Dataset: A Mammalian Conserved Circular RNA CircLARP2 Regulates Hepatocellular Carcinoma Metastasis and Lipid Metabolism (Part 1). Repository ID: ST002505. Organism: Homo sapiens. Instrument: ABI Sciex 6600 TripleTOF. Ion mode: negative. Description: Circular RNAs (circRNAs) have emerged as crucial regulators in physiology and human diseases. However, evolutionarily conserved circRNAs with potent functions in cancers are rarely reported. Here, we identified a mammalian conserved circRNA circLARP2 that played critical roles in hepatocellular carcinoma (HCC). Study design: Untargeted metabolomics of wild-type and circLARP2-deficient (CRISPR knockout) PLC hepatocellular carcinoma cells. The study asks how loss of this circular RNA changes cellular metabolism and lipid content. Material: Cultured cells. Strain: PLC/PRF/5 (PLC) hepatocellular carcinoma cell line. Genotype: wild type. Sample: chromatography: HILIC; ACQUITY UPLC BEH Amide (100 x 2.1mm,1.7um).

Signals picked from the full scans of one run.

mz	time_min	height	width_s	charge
536.2558	3.09	1.6e3	8	1
498.2630	3.09	1.5e3	5	-
419.0136	3.09	1.2e3	5	-
220.0651	3.11	3.5e3	15	-
531.3004	3.11	2.9e3	5	-
154.0619	3.11	2.6e3	27	-
504.3078	3.11	2.0e3	10	1
376.1326	3.11	1.7e3	5	1
303.0979	3.11	1.3e3	5	-
233.0994	3.11	1.2e3	8	-
157.1240	3.12	1.2e3	16	-
350.1525	3.12	1.1e3	5	1
528.2901	3.13	5.5e3	5	1
336.2297	3.13	1.6e3	4	-
592.2820	3.13	1.1e3	4	-
136.8909	3.15	7.4e3	34	-
92.9277	3.15	6.2e3	20	-
94.9246	3.15	4.7e3	44	-
250.0591	3.15	3.4e3	11	-
538.2677	3.15	2.2e3	6	-
275.1047	3.15	2.1e3	8	-
162.8397	3.15	1.7e3	29	-
317.1160	3.15	1.7e3	4	-
316.0745	3.15	1.3e3	4	-
252.0583	3.15	1.2e3	8	-
130.8887	3.16	4.4e3	15	1
128.8916	3.16	3.8e3	16	-
500.2785	3.17	9.1e3	5	-
294.1345	3.17	5.8e3	5	1
277.1556	3.17	2.2e3	6	-
805.4985	3.17	1.5e3	5	-
262.0883	3.17	1.2e3	5	-
464.1914	3.18	2.0e3	9	1
409.3423	3.20	6.6e3	6	1
231.0797	3.20	6.1e3	7	1
197.0929	3.20	5.3e3	8	-
296.1005	3.20	5.1e3	7	-
832.5146	3.21	5.3e3	10	-
220.1007	3.21	1.3e3	10	-
293.0656	3.22	2.3e3	10	1
447.2619	3.22	2.0e3	4	-
406.2357	3.22	1.7e3	4	-
332.0772	3.22	1.5e3	6	-
476.2782	3.22	1.3e3	4	-
907.5357	3.23	9.9e3	3	1
452.2781	3.23	5.6e3	9	-
367.1261	3.23	5.2e3	4	-
141.9804	3.23	2.8e3	10	-
782.4999	3.23	2.0e3	12	1
937.5749	3.23	1.6e3	4	1
757.5073	3.23	1.5e3	5	-
935.5521	3.23	1.4e3	5	1
793.4194	3.23	1.3e3	4	-
897.5528	3.24	7.5e3	3	1
915.5977	3.24	6.9e3	5	1
806.5008	3.24	3.9e3	11	-
944.5025	3.24	3.6e3	5	-
941.4942	3.24	3.4e3	4	-
383.3266	3.24	3.1e3	5	1
731.4936	3.24	2.9e3	4	-
882.7632	3.24	2.9e3	3	-
318.0908	3.24	2.7e3	3	1
895.5405	3.24	2.3e3	4	-
989.5284	3.24	1.9e3	4	1
381.3199	3.24	1.4e3	3	-
330.0999	3.24	1.2e3	7	-
901.5933	3.26	8.3e3	5	-
810.5327	3.26	4.9e3	8	1
784.5165	3.26	4.3e3	8	-
450.2656	3.26	2.4e3	10	-
747.5015	3.26	2.2e3	11	1
946.5226	3.26	2.0e3	7	1
933.5407	3.26	2.0e3	6	1
880.7552	3.26	1.6e3	4	1
790.5051	3.26	1.5e3	9	-
787.5341	3.27	6.6e3	10	-
596.4024	3.27	5.7e3	3	-
99.9252	3.27	4.0e3	31	-
902.5753	3.27	3.5e3	5	1
333.1113	3.27	3.1e3	7	1
813.5493	3.27	2.5e3	9	-
591.3570	3.27	1.7e3	5	-
381.3118	3.27	1.4e3	4	-
820.5293	3.27	1.4e3	6	-
246.0962	3.27	1.3e3	6	-
697.3616	3.27	1.1e3	3	-
289.0892	3.27	1.1e3	4	-
855.5066	3.28	6.7e3	3	1
758.5018	3.28	6.5e3	8	1
151.0267	3.28	4.3e3	5	-
845.5110	3.28	3.8e3	5	1
511.2572	3.28	1.2e3	5	-
373.1142	3.28	1.1e3	13	-
342.2400	3.29	4.5e3	6	1
812.5444	3.29	2.5e3	11	-
920.5187	3.29	2.0e3	5	1
785.5157	3.29	1.6e3	6	-
772.5128	3.29	1.3e3	9	1
918.5380	3.29	1.2e3	6	-
699.4965	3.29	1.2e3	11	1
282.7742	3.29	1.1e3	3	-
831.5082	3.30	4.6e3	4	-
746.5001	3.30	1.8e3	8	-
892.4878	3.30	1.1e3	4	-
277.1524	3.31	2.5e3	5	-
732.4831	3.32	9.6e3	9	-
788.5436	3.32	4.5e3	14	1
401.2207	3.32	3.8e3	4	-
164.0718	3.32	3.4e3	4	-
371.1216	3.32	3.2e3	13	1
821.5212	3.32	2.9e3	5	1
188.0922	3.32	2.3e3	6	-
901.5498	3.32	2.2e3	4	-
339.0944	3.32	2.1e3	10	-
819.5120	3.32	2.0e3	2	-
348.1948	3.32	1.6e3	5	-
774.5341	3.32	1.5e3	9	-
673.4761	3.32	1.5e3	7	1
228.1069	3.32	1.3e3	3	-
400.2665	3.32	1.2e3	3	-
158.1184	3.33	2.1e3	5	-
734.4893	3.33	1.2e3	8	-
454.1517	3.33	1.1e3	3	-
805.4917	3.34	3.0e3	3	-
163.0424	3.34	1.2e3	5	-
227.0121	3.36	2.7e3	4	-
370.1772	3.36	1.1e3	4	-
374.1743	3.37	6.1e3	8	1
186.1127	3.37	2.1e3	5	-
218.0902	3.37	1.6e3	9	-
350.1161	3.38	2.5e3	6	-
218.0936	3.38	1.3e3	9	-
144.8695	3.39	3.9e3	13	-
495.2276	3.41	5.5e3	4	1
413.2778	3.41	3.5e3	4	-
477.2737	3.41	1.8e3	6	-
413.2704	3.42	2.4e3	7	-
579.3894	3.42	1.2e3	4	-
192.0652	3.43	5.4e3	5	-
483.3198	3.43	2.5e3	3	-
74.0242	3.43	1.3e3	4	-
810.5400	3.43	1.1e3	6	-
192.0676	3.44	3.9e3	5	1
358.1794	3.44	2.0e3	4	-
779.4310	3.44	2.0e3	4	-
752.4995	3.44	1.4e3	4	1
394.1438	3.44	1.2e3	3	-
268.8015	3.44	1.1e3	15	-
201.1035	3.45	4.0e3	3	-
298.0693	3.45	1.5e3	13	-
777.4177	3.45	1.2e3	4	1
327.1360	3.46	4.8e3	6	-
368.1625	3.46	4.6e3	3	-
358.0909	3.46	3.8e3	6	-
293.0716	3.46	2.7e3	3	-
135.0310	3.46	2.3e3	8	-
453.3058	3.46	1.9e3	3	-
355.9879	3.46	1.1e3	4	-
411.1080	3.48	1.0e4	7	1
303.0482	3.48	5.7e3	10	-
360.1579	3.48	4.0e3	4	-
375.1281	3.48	3.6e3	3	1
491.2854	3.48	2.9e3	4	-
451.1994	3.48	1.1e3	6	-
183.0786	3.49	7.8e3	5	1
283.0667	3.49	3.0e3	6	-
217.0655	3.50	9.2e3	5	-
499.1687	3.50	2.2e3	5	-
139.0895	3.50	1.6e3	7	-
218.0962	3.50	1.4e3	9	-
218.0658	3.50	1.2e3	6	-
427.2994	3.50	1.2e3	5	-
171.0774	3.50	1.2e3	6	-
243.1733	3.51	6.7e3	5	-
574.3265	3.51	4.6e3	4	1
353.1159	3.51	2.8e3	5	-
172.0631	3.51	1.1e3	3	-
263.1412	3.52	3.5e3	4	-
334.1738	3.52	2.0e3	4	-
298.0728	3.52	1.2e3	3	-
352.1290	3.52	1.2e3	4	-
261.0892	3.53	4.3e3	4	1
399.2611	3.53	3.1e3	12	-
227.1021	3.53	2.1e3	5	-
448.3080	3.54	4.8e3	4	-
443.2846	3.54	2.2e3	9	1
505.2481	3.54	2.2e3	4	1
786.5296	3.54	2.1e3	8	-
560.2764	3.54	1.8e3	4	-
261.1266	3.54	1.7e3	7	-
358.1848	3.54	1.6e3	6	-
344.1178	3.56	8.6e3	3	1
130.0847	3.56	4.7e3	5	-
432.2392	3.56	3.4e3	4	-
772.3695	3.56	3.2e3	4	1
366.1427	3.56	1.8e3	5	-
178.0510	3.56	1.5e3	4	-
725.3872	3.56	1.2e3	6	-
197.9721	3.56	1.1e3	10	-
354.9859	3.57	1.8e3	8	-
409.9878	3.57	1.6e3	10	-
193.9789	3.57	1.5e3	11	-
515.9957	3.57	1.3e3	9	-
464.9892	3.57	1.3e3	8	-
314.2072	3.57	1.2e3	5	-
330.4826	3.57	1.1e3	8	-
424.1557	3.58	6.8e3	4	-
456.1220	3.58	3.8e3	3	-
348.1929	3.58	2.8e3	6	1
473.2754	3.58	1.2e3	6	-
142.9722	3.58	1.1e3	17	-
472.2617	3.58	1.1e3	5	-
355.1167	3.59	2.9e3	6	-
390.1689	3.59	2.8e3	5	1
560.1423	3.59	2.5e3	4	-
315.0885	3.59	2.4e3	4	1
447.0743	3.60	7.3e3	4	-
561.1395	3.60	5.9e3	4	1
217.0629	3.60	5.9e3	7	-
134.0369	3.60	4.8e3	5	-
285.0258	3.60	4.0e3	3	-
378.1387	3.60	3.2e3	4	-
355.1231	3.60	2.8e3	3	-
595.1071	3.60	2.5e3	4	1
356.9833	3.60	1.8e3	10	-
549.1207	3.60	1.8e3	3	-
180.4897	3.60	1.8e3	3	-
355.9887	3.60	1.7e3	4	-
449.0759	3.60	1.2e3	3	-
207.0476	3.60	1.2e3	5	-
358.1975	3.61	2.6e3	4	-
195.9755	3.61	2.2e3	11	-
140.9751	3.61	1.6e3	10	-
361.0910	3.61	1.3e3	6	-
423.1214	3.61	1.3e3	4	-
413.2755	3.63	3.8e3	8	-
249.0864	3.63	3.7e3	3	-
380.1034	3.63	2.3e3	5	1
573.3074	3.63	2.0e3	3	1
144.0453	3.63	1.9e3	3	-
301.9835	3.63	1.6e3	8	-
450.2109	3.63	1.3e3	4	-
328.4869	3.63	1.2e3	8	-
273.1271	3.64	1.0e4	3	-
293.1500	3.64	7.0e3	5	-
493.2688	3.64	5.6e3	3	1
697.3614	3.64	3.7e3	5	1
527.2560	3.64	3.2e3	4	-
354.9906	3.64	1.6e3	13	-
597.3078	3.64	1.3e3	3	-
484.3143	3.64	1.3e3	4	-
462.9868	3.64	1.2e3	6	-
346.1817	3.64	1.2e3	3	-
329.4817	3.64	1.1e3	10	-
148.0429	3.65	4.5e3	5	-
695.3441	3.65	1.4e3	4	-
383.4840	3.65	1.2e3	10	-
442.1329	3.66	9.3e3	3	-
142.0505	3.66	6.8e3	4	-
263.1021	3.66	5.8e3	4	-
449.2060	3.66	5.3e3	7	-
400.1009	3.66	1.5e3	8	-
457.2090	3.66	1.5e3	4	-
404.1791	3.66	1.4e3	3	-
296.1597	3.67	7.5e3	5	1
385.2447	3.67	7.1e3	5	-
247.1117	3.67	4.7e3	3	-
429.2713	3.67	2.6e3	7	-
210.0179	3.67	2.4e3	3	-
158.0806	3.67	2.3e3	4	-
536.2493	3.67	2.1e3	3	-
157.0614	3.67	2.0e3	5	-
176.0366	3.67	1.9e3	8	-
254.0941	3.68	9.9e3	3	-
300.1901	3.68	8.1e3	5	-
279.1347	3.68	7.2e3	3	-
314.2085	3.68	6.8e3	4	-
364.1877	3.68	6.3e3	5	-
412.1187	3.68	5.4e3	3	-
125.0738	3.68	4.8e3	3	-
356.0599	3.68	4.2e3	4	-
177.0374	3.68	4.2e3	4	-
107.0503	3.68	3.6e3	3	-
314.1739	3.68	3.4e3	5	-
162.0236	3.68	3.4e3	5	-
300.0423	3.68	3.1e3	3	-
391.1927	3.68	2.9e3	7	-
364.1214	3.68	2.8e3	2	-
225.0845	3.68	2.4e3	4	-
350.1774	3.68	2.3e3	5	-
302.1174	3.68	2.2e3	5	-
79.9577	3.68	1.9e3	5	-
225.0530	3.68	1.7e3	5	-
82.9533	3.68	1.6e3	5	-
340.2248	3.68	1.3e3	3	-
134.0610	3.68	1.1e3	3	-
787.5411	3.68	1.1e3	12	-
337.1013	3.68	1.1e3	3	-
130.8881	3.69	8.9e3	5	1
344.0596	3.69	7.8e3	3	-
221.3885	3.69	6.0e3	5	-
291.1019	3.69	5.9e3	6	-
144.8687	3.69	5.7e3	14	-
128.8916	3.69	5.7e3	24	-
146.8660	3.69	5.2e3	28	-
266.0837	3.69	4.9e3	3	-
465.1836	3.69	3.6e3	3	-
119.0482	3.69	3.6e3	9	-
154.0632	3.69	3.2e3	5	-
261.0895	3.69	2.8e3	4	-
261.0570	3.69	2.6e3	3	-
260.1340	3.69	2.3e3	5	-
277.0846	3.69	2.3e3	10	-
148.8634	3.69	2.2e3	12	-
464.2195	3.69	1.7e3	3	-
470.2937	3.69	1.3e3	4	-
78.9590	3.69	1.1e3	7	-
198.9547	3.71	7.6e3	3	-
197.1279	3.71	5.9e3	3	-
431.2007	3.71	5.5e3	5	1
291.1052	3.71	5.4e3	3	-
143.0448	3.71	3.4e3	5	-
162.0406	3.71	3.3e3	2	-
564.3042	3.71	3.1e3	3	-
271.0550	3.71	2.6e3	3	-
631.3113	3.71	2.6e3	5	-
327.0871	3.71	2.4e3	5	-
429.2339	3.71	2.3e3	6	-
276.9316	3.71	2.2e3	2	-
164.8353	3.71	2.1e3	13	-
357.1015	3.71	1.7e3	5	-
159.8439	3.71	1.7e3	3	-
269.0525	3.72	5.8e3	5	-
162.8382	3.72	5.4e3	24	-
185.0550	3.72	3.7e3	6	-
199.0717	3.72	2.7e3	7	-
195.0337	3.72	2.3e3	4	-
429.2388	3.72	2.3e3	6	-
344.1877	3.72	2.2e3	8	-
164.8381	3.72	2.1e3	6	-
567.3531	3.72	1.9e3	5	-
298.0693	3.72	1.8e3	10	-
138.0191	3.72	1.7e3	16	-
568.3438	3.72	1.7e3	6	-
194.9036	3.72	1.3e3	5	-
219.8447	3.72	1.2e3	3	-
160.8413	3.73	5.0e3	10	-
116.9277	3.73	4.6e3	4	-
135.8940	3.73	4.5e3	6	-
99.9250	3.73	2.7e3	6	-
201.0295	3.73	2.0e3	4	-
192.0325	3.73	2.0e3	3	-
357.1161	3.73	1.6e3	6	-
167.0479	3.73	1.5e3	5	-
268.8016	3.73	1.3e3	6	-
132.8682	3.73	1.3e3	6	-
197.0464	3.73	1.3e3	7	-
121.0286	3.74	2.4e3	7	1
134.0473	3.74	1.8e3	4	-
157.9076	3.74	1.7e3	5	-
248.9724	3.74	1.7e3	6	-
137.8912	3.74	1.3e3	7	-
182.9292	3.74	1.3e3	4	-
217.0043	3.75	4.5e3	15	1
141.0163	3.75	3.8e3	5	-
405.2122	3.75	2.1e3	6	-
153.8691	3.75	2.1e3	19	1
341.1070	3.75	1.2e3	4	-
188.0917	3.76	2.7e3	6	-
255.0351	3.76	1.4e3	3	-
247.0762	3.78	5.7e3	6	-
316.1217	3.78	1.4e3	4	-
257.0428	3.78	1.1e3	6	-
343.1276	3.79	1.2e3	4	-
270.9766	3.80	3.4e3	5	-
180.0527	3.80	2.6e3	3	-
250.0819	3.80	1.8e3	4	-
143.1074	3.80	1.3e3	32	-
477.2412	3.80	1.2e3	6	-
195.8105	3.81	8.1e3	20	1
87.0094	3.81	3.1e3	7	-
71.0136	3.81	2.5e3	7	-
88.7522	3.81	2.5e3	6	-
307.0356	3.81	1.8e3	7	-
201.8012	3.81	1.4e3	17	-
243.9672	3.81	1.3e3	8	-
197.8081	3.82	1.0e4	18	-
199.8035	3.82	5.7e3	9	-
115.0197	3.82	2.7e3	10	-
201.0370	3.83	8.5e3	7	-
132.0114	3.83	2.9e3	9	-
417.0314	3.83	1.1e3	4	-
269.0549	3.84	4.8e3	7	-
111.0548	3.84	4.1e3	7	1
423.1198	3.84	2.6e3	3	-
246.9943	3.85	7.2e3	6	1
274.0120	3.85	5.8e3	5	1
233.0776	3.85	5.3e3	7	1
111.0570	3.85	2.8e3	5	1
74.0246	3.85	2.3e3	5	-
